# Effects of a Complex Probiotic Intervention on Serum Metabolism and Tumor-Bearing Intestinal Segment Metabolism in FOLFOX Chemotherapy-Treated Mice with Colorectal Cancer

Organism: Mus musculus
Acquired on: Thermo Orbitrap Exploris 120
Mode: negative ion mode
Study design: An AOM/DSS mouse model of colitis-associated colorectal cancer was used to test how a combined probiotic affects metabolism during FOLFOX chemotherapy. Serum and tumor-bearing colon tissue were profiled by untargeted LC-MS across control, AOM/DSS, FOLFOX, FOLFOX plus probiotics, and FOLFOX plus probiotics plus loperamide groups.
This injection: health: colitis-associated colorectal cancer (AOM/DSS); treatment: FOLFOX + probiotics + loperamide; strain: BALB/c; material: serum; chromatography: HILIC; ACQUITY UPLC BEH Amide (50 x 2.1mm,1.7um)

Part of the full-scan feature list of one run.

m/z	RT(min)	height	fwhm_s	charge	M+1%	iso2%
190.035	1.81	1.7e5	5	-	-	-
119.976	1.81	1.5e5	5	-	-	-
508.339	1.82	1.5e6	5	-	-	-
115.040	1.82	1.4e6	5	-	-	-
606.374	1.82	1.3e6	5	-	-	-
94.980	1.82	1.2e6	8	-	-	-
642.426	1.82	1.1e6	6	1	44	-
1099.637	1.82	9.3e5	3	-	-	-
607.336	1.82	8.1e5	5	-	-	-
437.266	1.82	7.1e5	3	-	-	-
365.232	1.82	6.9e5	3	-	-	-
1103.660	1.82	6.9e5	5	1	75	-
435.251	1.82	6.4e5	3	-	-	-
177.040	1.82	5.8e5	13	-	-	-
457.235	1.82	5.4e5	3	-	-	-
794.353	1.82	5.1e5	3	-	-	-
796.368	1.82	4.7e5	3	-	-	-
576.284	1.82	4.6e5	4	-	-	-
97.040	1.82	4.1e5	17	-	-	-
1125.649	1.82	4.0e5	5	-	-	-
660.303	1.82	3.9e5	5	-	-	-
1126.718	1.82	3.3e5	3	-	-	-
145.014	1.82	2.9e5	3	-	-	-
632.354	1.82	2.4e5	3	-	-	-
587.358	1.82	2.3e5	3	-	-	-
1128.675	1.82	2.2e5	4	-	-	-
205.159	1.82	1.8e5	5	-	-	-
86.024	1.82	1.8e5	8	-	-	-
685.350	1.82	1.7e5	3	-	-	-
614.394	1.83	5.8e5	5	1	39	-
182.081	1.83	4.3e5	3	-	-	-
1105.741	1.83	4.1e5	3	-	-	-
259.012	1.83	3.8e5	4	-	-	-
1124.699	1.83	3.5e5	3	-	-	-
147.029	1.83	2.8e5	13	-	-	-
640.334	1.83	2.8e5	3	-	-	-
517.255	1.83	2.6e5	8	-	-	-
628.409	1.83	2.5e5	4	-	-	-
570.335	1.83	2.5e5	8	-	-	-
516.303	1.83	2.2e5	4	-	-	-
